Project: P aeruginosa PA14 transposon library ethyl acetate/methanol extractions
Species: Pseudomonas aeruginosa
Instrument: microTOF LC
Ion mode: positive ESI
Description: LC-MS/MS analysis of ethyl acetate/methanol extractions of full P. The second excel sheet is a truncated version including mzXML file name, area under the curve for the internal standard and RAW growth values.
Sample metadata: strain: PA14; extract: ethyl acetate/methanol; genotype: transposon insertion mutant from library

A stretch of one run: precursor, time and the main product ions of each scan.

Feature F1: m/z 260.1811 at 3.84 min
200.107:8 198.093:7 188.073:14 187.096:9 186.094:30 176.070:12 175.065:92 172.078:27 162.058:29 159.070:100 158.061:16 147.069:22 146.064:13 130.066:10

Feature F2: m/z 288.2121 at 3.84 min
286.181:19 272.192:5 271.188:13 270.187:100 200.101:4 198.094:12 188.073:6 186.090:8 184.077:13 175.064:6 172.079:22 160.076:6 159.069:32 158.064:6

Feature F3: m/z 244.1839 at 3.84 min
242.159:35 200.075:6 198.089:4 186.082:8 185.080:6 184.078:22 175.066:8 173.086:7 172.079:28 160.072:13 159.071:100 147.072:4 130.071:4 92.035:4

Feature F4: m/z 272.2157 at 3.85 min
270.187:100 269.776:7 198.092:18 186.091:15 185.084:45 184.079:70 175.071:9 173.083:17 172.077:65 168.079:15 160.076:20 159.070:92 158.063:11 103.053:7

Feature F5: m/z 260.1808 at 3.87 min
258.152:11 198.093:16 188.072:16 186.091:28 184.076:13 176.069:10 175.065:100 173.082:10 172.078:25 162.058:18 159.070:69 158.062:16 147.069:17 146.064:10

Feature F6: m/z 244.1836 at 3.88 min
242.158:14 200.103:8 188.075:13 186.088:6 185.090:16 184.076:19 175.066:21 173.085:13 172.077:34 160.070:20 159.071:100 158.063:16 147.074:9 130.071:7

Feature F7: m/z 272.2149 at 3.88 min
270.188:81 200.114:6 198.092:10 188.072:7 186.091:7 185.084:48 184.079:46 175.068:8 173.085:20 172.077:57 168.085:9 160.069:14 159.069:100 146.064:8

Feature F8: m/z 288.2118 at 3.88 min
286.183:100 271.189:26 270.184:59 268.166:22 198.094:42 187.063:18 186.058:18 185.081:34 184.076:68 175.063:28 172.078:38 159.070:91 158.062:24 130.071:18

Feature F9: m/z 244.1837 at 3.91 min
242.154:45 187.090:5 185.083:31 184.078:54 183.066:6 175.070:9 173.085:7 172.078:42 168.077:7 160.073:22 159.070:100 158.061:12 130.067:11 78.041:3

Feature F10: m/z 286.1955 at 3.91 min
214.083:18 198.094:65 188.069:26 186.081:18 184.079:37 183.072:27 176.072:16 175.067:100 162.058:42 159.070:63 158.062:20 147.068:19 146.061:25 130.061:18

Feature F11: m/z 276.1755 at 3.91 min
274.185:100 217.106:7 202.083:9 199.053:9 189.074:8 188.076:21 179.044:9 175.068:24 173.081:9 161.088:12 147.063:9 145.054:8 129.055:10 98.087:8

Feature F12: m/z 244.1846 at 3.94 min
242.156:4 186.080:3 185.083:7 184.078:15 174.091:2 173.083:11 172.078:41 168.083:2 160.074:12 159.071:100 158.060:4 145.054:3 130.067:4

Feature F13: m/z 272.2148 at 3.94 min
270.187:100 198.090:8 186.092:9 185.085:20 184.077:35 175.058:4 173.083:4 172.076:42 160.074:11 159.069:48 147.072:4 146.064:4 131.076:3 120.045:3

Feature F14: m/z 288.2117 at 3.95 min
286.181:100 240.135:10 212.109:14 202.088:22 198.092:30 188.074:34 186.084:23 184.079:40 183.077:9 176.063:14 175.066:44 162.062:19 159.068:38 146.061:19

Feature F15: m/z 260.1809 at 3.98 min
189.079:4 188.074:13 187.096:3 186.092:9 176.070:11 175.066:100 172.077:11 162.056:8 160.073:5 159.070:33 158.063:5 147.070:16 146.063:13 130.069:3

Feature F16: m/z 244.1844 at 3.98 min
198.101:3 186.054:11 184.075:5 175.064:2 173.086:9 172.077:39 160.075:13 159.070:100 130.069:7

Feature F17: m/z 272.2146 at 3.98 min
270.189:99 214.117:6 198.091:12 188.076:7 186.089:24 185.086:47 184.078:100 175.064:12 174.090:5 173.083:9 172.078:69 160.076:5 159.071:94 130.067:4

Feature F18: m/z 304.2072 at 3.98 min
287.185:27 286.182:100 202.088:9 199.096:17 198.093:10 188.058:5 183.068:12 176.074:21 173.089:8 172.077:13 171.067:5 159.070:23 146.061:7 120.076:7

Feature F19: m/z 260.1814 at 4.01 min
188.073:12 187.095:4 186.094:33 176.070:12 175.066:89 173.083:5 172.078:32 162.057:19 160.075:8 159.071:100 158.063:15 147.070:14 146.063:9 130.068:4

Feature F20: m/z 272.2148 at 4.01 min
270.189:100 202.088:7 198.093:18 188.093:8 185.085:32 184.077:85 183.066:9 175.066:7 173.084:17 172.080:34 168.089:11 160.074:12 159.071:94 146.060:12

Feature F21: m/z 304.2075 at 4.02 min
287.188:25 286.185:100 263.914:7 186.057:7 184.079:10 183.078:8 176.073:11 175.065:14 174.053:12 172.079:11 159.065:27 146.060:17 130.064:7 115.049:7

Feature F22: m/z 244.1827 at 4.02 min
225.067:26 186.057:56 185.081:45 175.066:53 174.081:22 173.084:33 172.074:40 166.061:21 165.011:24 159.069:100 147.064:29 130.067:27 128.058:17 120.047:25

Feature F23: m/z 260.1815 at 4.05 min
200.108:4 188.072:12 186.094:36 176.070:9 175.066:78 173.084:4 172.078:33 162.057:20 160.074:11 159.071:100 158.063:19 147.070:11 146.063:11 130.067:5

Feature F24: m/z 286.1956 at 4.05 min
284.205:21 212.109:23 198.093:48 188.077:39 186.054:34 184.079:60 183.072:18 176.070:30 175.065:79 174.056:32 172.083:26 162.057:22 159.070:100 158.061:49

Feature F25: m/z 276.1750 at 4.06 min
274.186:100 273.207:25 230.125:7 220.131:7 202.094:25 188.077:13 186.093:7 176.068:13 175.068:71 174.056:8 173.082:9 162.057:8 159.070:21 147.072:14

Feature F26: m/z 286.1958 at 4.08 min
199.093:20 198.092:34 188.074:34 186.061:65 184.077:53 183.077:16 175.065:100 174.056:15 172.080:47 162.057:31 159.070:80 158.063:36 146.066:15 144.047:22

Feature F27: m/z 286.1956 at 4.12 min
198.094:80 188.073:24 186.070:34 185.082:20 184.077:54 183.071:17 176.070:16 175.066:100 172.078:34 162.059:17 159.071:73 158.060:41 156.083:16 146.063:23

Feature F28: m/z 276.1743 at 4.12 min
274.185:77 273.207:7 202.093:12 189.077:10 188.075:16 178.049:16 176.069:13 175.065:100 174.064:7 162.058:10 160.070:9 159.069:18 147.070:13 146.063:12

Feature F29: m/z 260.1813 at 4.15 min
258.157:3 189.077:4 188.073:19 186.058:4 176.070:12 175.066:100 174.057:2 148.074:2 147.070:22 146.062:14 133.055:2 130.066:3

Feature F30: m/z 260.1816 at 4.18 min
189.079:3 188.074:17 176.070:11 175.067:100 147.071:22 146.063:13

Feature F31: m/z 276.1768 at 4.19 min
274.184:100 273.199:5 246.185:5 202.091:13 200.111:6 188.073:11 176.077:8 175.065:74 173.085:8 172.079:9 160.074:5 159.073:22 157.045:5 146.062:11

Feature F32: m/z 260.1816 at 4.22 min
189.079:4 188.073:17 176.069:9 175.066:100 174.058:2 147.070:18 146.062:13

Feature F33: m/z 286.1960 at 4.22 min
212.109:28 199.098:26 198.094:73 188.073:25 186.068:24 185.085:18 184.079:45 183.070:25 176.069:19 175.065:48 172.077:17 162.057:22 159.071:100 158.062:23

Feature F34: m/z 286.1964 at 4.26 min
284.201:15 212.108:17 199.098:24 198.092:100 188.073:22 185.086:22 184.076:90 183.069:16 175.065:49 174.058:18 172.079:30 162.056:25 159.070:81 158.061:32

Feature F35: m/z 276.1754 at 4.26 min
274.184:100 273.208:12 202.089:7 189.077:10 188.070:18 178.052:5 176.066:12 175.064:90 173.077:5 162.056:10 160.075:5 159.073:14 147.069:14 146.064:10

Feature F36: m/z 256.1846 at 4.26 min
202.085:13 200.076:8 188.072:11 186.057:87 185.089:23 184.081:21 175.062:42 174.047:8 172.077:40 162.060:9 160.075:14 159.070:100 146.061:16 107.070:5

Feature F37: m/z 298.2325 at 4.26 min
296.202:22 295.234:11 224.111:12 210.083:13 200.107:19 196.097:10 186.106:11 185.081:11 175.058:10 173.091:15 172.076:96 160.073:45 159.070:100 158.065:16

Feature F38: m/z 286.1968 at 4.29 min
240.141:16 226.127:21 198.094:100 188.073:19 186.063:21 185.086:27 184.079:96 183.071:29 175.065:45 172.078:53 162.058:30 159.070:94 158.063:35 146.063:15

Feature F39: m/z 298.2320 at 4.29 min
296.210:12 283.161:10 210.095:22 198.090:22 196.079:13 186.089:14 185.082:11 184.085:17 173.082:30 172.078:39 160.076:12 159.070:100 158.061:10 89.039:11

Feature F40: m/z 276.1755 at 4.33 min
274.185:100 273.207:15 202.089:7 188.074:11 187.098:3 186.088:9 176.069:9 175.064:58 173.083:8 172.080:6 162.064:2 160.071:12 159.071:22 147.069:14

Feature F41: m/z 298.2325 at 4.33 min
296.207:24 224.112:22 197.796:15 186.089:20 185.090:13 175.058:18 173.080:14 172.079:100 162.059:14 159.071:87 158.061:16 147.065:15 132.049:13 97.098:13

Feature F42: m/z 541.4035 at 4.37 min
322.126:2 288.191:5 273.207:8 272.202:43 271.188:12 270.188:100 185.090:3 168.079:2

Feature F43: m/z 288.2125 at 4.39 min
286.182:73 198.093:26 188.072:13 186.087:25 184.078:26 183.070:12 176.068:11 175.064:35 174.059:10 172.078:35 162.057:25 160.074:14 159.070:100 158.062:19

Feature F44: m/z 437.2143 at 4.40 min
289.036:34 270.184:100 235.092:34 202.104:31 162.938:42 147.071:42

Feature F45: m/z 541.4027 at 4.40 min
517.501:3 286.179:5 273.205:6 272.201:71 271.192:13 270.188:100 186.088:2 185.108:2 182.799:2

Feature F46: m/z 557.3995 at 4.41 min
289.193:7 288.199:34 287.189:7 286.184:39 285.203:4 274.223:6 273.203:17 272.204:69 271.190:9 270.187:100 204.148:5 203.030:4 162.052:5 140.062:5

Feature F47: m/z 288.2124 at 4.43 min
286.183:90 199.099:10 198.093:54 186.089:22 185.085:14 184.078:34 183.070:13 175.065:24 172.078:34 162.059:25 160.074:14 159.071:100 158.063:25 156.081:9

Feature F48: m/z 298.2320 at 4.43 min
296.198:23 282.191:8 227.128:16 226.120:9 211.230:10 199.099:9 198.097:16 184.082:12 175.072:10 173.090:21 172.081:90 160.077:28 159.071:100 158.056:16

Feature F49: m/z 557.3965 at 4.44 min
419.897:4 310.205:4 289.210:8 288.200:27 287.181:12 286.182:100 273.202:14 272.204:56 271.191:15 270.188:76 253.124:4 198.088:4 185.087:4 172.094:4

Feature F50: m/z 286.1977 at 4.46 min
212.113:15 199.098:12 198.095:62 188.073:11 186.085:17 185.086:15 184.079:57 183.071:17 175.065:31 172.077:34 162.057:21 160.075:10 159.071:100 158.063:23

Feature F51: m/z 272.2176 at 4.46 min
270.190:91 198.093:7 188.071:4 187.099:3 186.092:15 185.086:36 184.079:71 175.066:18 173.084:14 172.079:54 168.084:10 160.075:13 159.071:100 158.063:4

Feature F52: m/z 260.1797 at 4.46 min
258.152:8 189.073:9 188.075:30 187.053:7 186.057:20 176.069:24 175.066:100 174.062:5 159.068:4 148.071:9 147.069:24 146.064:6 142.036:4 135.113:4

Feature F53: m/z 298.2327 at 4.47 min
296.199:21 214.084:7 212.113:7 209.087:6 199.105:8 198.094:12 196.079:9 186.086:6 177.054:8 173.086:13 172.079:73 168.079:8 160.073:12 159.070:100

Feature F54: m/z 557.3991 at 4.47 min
484.045:7 289.195:7 288.198:41 287.175:12 286.183:90 284.206:6 274.173:10 273.210:12 272.201:100 271.195:14 270.187:40 185.082:10 172.077:6 159.064:15

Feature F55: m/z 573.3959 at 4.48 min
388.206:5 303.284:4 301.145:5 299.202:4 289.199:7 288.199:52 287.183:17 286.180:100 284.202:4 270.189:5 212.186:4 174.061:5 159.072:7 112.054:4

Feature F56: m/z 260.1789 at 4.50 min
258.150:11 202.090:3 198.093:4 189.076:10 188.074:12 187.060:4 186.060:21 176.069:15 175.066:100 172.086:4 159.072:3 153.069:3 147.073:18 146.061:11

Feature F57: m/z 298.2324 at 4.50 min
296.205:26 212.110:12 210.093:11 200.089:5 198.098:9 196.079:7 186.097:6 185.091:7 184.078:29 173.085:24 172.077:100 160.071:18 159.071:99 130.071:5

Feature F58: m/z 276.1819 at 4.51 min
274.187:100 273.207:26 189.078:4 188.075:8 176.075:5 175.065:36 174.085:3 173.083:9 161.075:3 160.075:4 159.071:3 146.063:4

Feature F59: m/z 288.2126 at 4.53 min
286.187:43 198.092:9 188.073:12 186.090:25 185.090:8 176.069:8 175.066:69 172.079:24 162.057:26 160.070:11 159.071:100 158.064:14 147.070:8 146.063:13

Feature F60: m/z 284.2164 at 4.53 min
212.106:14 198.094:53 188.077:14 186.069:37 185.088:15 184.075:24 176.070:9 175.066:30 174.064:12 172.080:33 162.056:9 160.076:22 159.071:100 158.065:14

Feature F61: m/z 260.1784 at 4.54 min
258.153:48 222.028:6 199.117:6 198.093:9 190.128:9 189.088:6 188.073:12 187.064:6 186.058:25 176.067:16 175.065:100 147.067:29 146.059:19 118.070:10

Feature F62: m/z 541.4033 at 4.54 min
273.207:13 272.205:97 271.193:17 270.190:100

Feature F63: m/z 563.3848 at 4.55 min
315.029:8 310.149:10 294.182:17 292.170:24 289.201:34 288.196:42 274.195:11 273.205:24 272.204:100 271.192:10 270.192:20 203.012:9 175.143:7 140.962:9

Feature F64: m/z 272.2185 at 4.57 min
270.188:26 198.093:2 186.092:7 185.085:11 184.079:22 173.083:10 172.079:45 168.083:3 160.075:10 159.072:100 158.064:2

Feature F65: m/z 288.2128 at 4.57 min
286.186:17 270.192:5 188.073:13 186.091:31 176.071:8 175.065:48 173.085:7 172.080:31 162.059:27 160.075:9 159.071:100 158.063:13 147.069:7 146.062:6

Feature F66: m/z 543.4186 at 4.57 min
289.202:3 288.202:5 274.213:6 273.206:19 272.204:100 271.193:5 270.191:27

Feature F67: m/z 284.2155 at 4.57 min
201.089:14 198.095:18 188.070:11 187.064:16 186.059:100 184.078:71 176.067:10 175.064:45 174.062:10 172.077:43 159.071:68 158.061:12 147.072:11 146.060:19

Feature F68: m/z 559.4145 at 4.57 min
394.991:2 312.195:2 298.216:3 289.204:9 288.197:43 286.179:4 273.208:21 272.203:100 271.194:5 270.188:21 234.077:2 226.245:2 186.089:2 159.074:2

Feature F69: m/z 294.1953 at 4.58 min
252.131:10 225.120:9 224.112:29 212.114:15 210.097:18 199.098:12 196.076:12 184.074:16 183.067:11 172.076:23 160.079:14 159.070:100 158.061:10 155.086:9

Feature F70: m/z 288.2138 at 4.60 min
286.184:14 270.187:7 214.122:5 188.073:9 186.091:29 176.070:7 175.065:54 172.078:31 162.058:23 160.073:10 159.071:100 158.062:11 147.071:9 146.062:6

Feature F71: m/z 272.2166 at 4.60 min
270.187:82 188.073:10 186.066:11 185.084:34 184.077:48 175.063:9 174.076:4 173.082:9 172.076:69 169.089:4 168.086:7 160.074:21 159.071:100 147.064:4

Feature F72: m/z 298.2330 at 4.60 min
296.203:21 210.094:10 199.098:3 198.093:14 196.080:3 186.094:7 185.086:4 184.078:12 173.084:15 172.078:100 160.074:17 159.070:83 158.063:9 144.045:3

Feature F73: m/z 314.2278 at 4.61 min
312.194:17 296.201:30 230.115:20 216.105:19 188.074:19 186.087:23 185.085:22 184.078:34 175.067:44 172.076:56 160.075:34 159.070:100 158.061:42 146.061:21

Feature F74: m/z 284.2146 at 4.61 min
202.087:16 198.094:13 188.072:39 186.059:100 185.085:15 184.077:25 176.071:9 175.065:93 174.061:11 172.080:16 162.059:9 159.069:54 147.067:19 146.061:32

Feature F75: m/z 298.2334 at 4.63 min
296.203:24 212.108:4 210.092:7 199.101:4 198.092:8 186.092:7 184.077:10 174.083:3 173.084:26 172.078:92 160.077:10 159.070:100 158.064:6 145.056:3

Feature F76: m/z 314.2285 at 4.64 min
296.198:21 225.047:19 216.103:26 198.094:31 188.071:16 184.078:34 183.072:17 176.073:22 175.064:17 174.058:22 172.077:90 162.057:33 159.070:100 158.061:31

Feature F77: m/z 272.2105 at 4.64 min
270.189:86 198.098:11 188.072:19 187.099:10 186.061:60 185.083:35 184.077:100 176.071:13 175.065:36 174.079:12 172.079:80 160.075:18 159.069:51 146.063:10

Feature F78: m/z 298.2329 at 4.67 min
296.204:19 224.108:3 210.095:7 200.107:4 198.093:7 196.079:5 186.092:8 184.078:9 173.084:21 172.078:96 160.074:16 159.070:100 158.060:7 130.070:5

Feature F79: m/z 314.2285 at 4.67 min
296.203:21 216.105:15 188.072:18 186.091:13 185.081:11 184.077:19 176.072:11 175.065:20 173.086:11 172.079:67 162.056:13 160.075:26 159.071:100 158.063:29

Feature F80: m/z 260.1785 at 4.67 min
241.121:16 217.088:12 200.101:12 198.093:13 188.071:21 187.055:14 186.058:16 176.073:38 175.064:100 159.072:13 147.072:35 146.062:13 133.054:13 130.064:20

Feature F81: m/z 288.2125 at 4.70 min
286.186:44 202.091:5 189.079:8 188.073:23 187.064:4 186.058:41 176.069:12 175.066:100 174.056:2 172.079:2 159.070:5 147.070:13 146.063:17 133.054:2

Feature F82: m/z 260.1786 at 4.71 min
258.145:12 217.135:7 202.096:7 188.069:32 187.051:7 186.060:33 176.066:43 175.065:100 162.053:9 158.061:9 148.072:9 147.071:20 146.068:15 130.064:8

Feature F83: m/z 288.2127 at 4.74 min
286.187:59 202.091:6 201.081:3 200.077:4 189.079:8 188.074:28 187.062:5 186.058:39 176.070:14 175.066:100 174.057:4 159.070:4 147.070:15 146.063:12

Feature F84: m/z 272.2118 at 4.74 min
270.185:90 202.096:10 189.080:10 188.071:12 186.058:19 185.086:17 184.077:100 176.961:11 175.066:41 173.082:9 172.078:34 160.079:29 159.073:57 147.068:11

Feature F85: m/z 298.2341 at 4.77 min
296.203:11 210.095:4 200.108:3 198.093:9 186.093:7 185.086:3 184.078:8 174.087:2 173.084:20 172.079:100 160.075:11 159.071:93 158.063:3 145.055:3

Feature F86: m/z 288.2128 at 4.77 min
286.186:31 202.090:5 189.080:5 188.074:27 187.061:3 186.058:24 176.068:10 175.067:100 174.056:4 147.071:13 146.063:11

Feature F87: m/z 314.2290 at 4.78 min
296.201:24 198.091:23 196.078:13 188.072:23 186.088:21 185.083:13 184.080:50 175.065:26 174.057:14 172.079:69 162.054:17 160.075:28 159.070:100 158.063:17

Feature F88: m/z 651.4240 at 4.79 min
301.145:4 288.203:8 278.281:4 275.109:6 239.097:8 189.147:7 173.149:4 171.138:69 154.134:11 153.131:100 153.063:5 135.120:18 111.121:5 71.049:4

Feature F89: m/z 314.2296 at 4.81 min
296.206:13 198.095:14 188.073:19 184.077:26 176.074:13 175.067:43 174.058:18 173.083:12 172.079:62 162.057:17 160.076:14 159.071:100 158.064:20 146.061:13

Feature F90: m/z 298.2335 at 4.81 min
296.204:46 211.103:9 210.095:18 199.099:9 198.093:9 196.081:8 186.094:8 185.086:9 184.077:35 173.086:20 172.079:100 160.075:13 159.071:89 145.054:9

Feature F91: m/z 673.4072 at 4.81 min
670.441:9 569.343:9 528.317:12 527.313:18 503.243:33 463.719:12 382.264:34 381.265:78 357.185:9 316.115:13 315.105:100 211.131:20 205.042:9 185.012:10
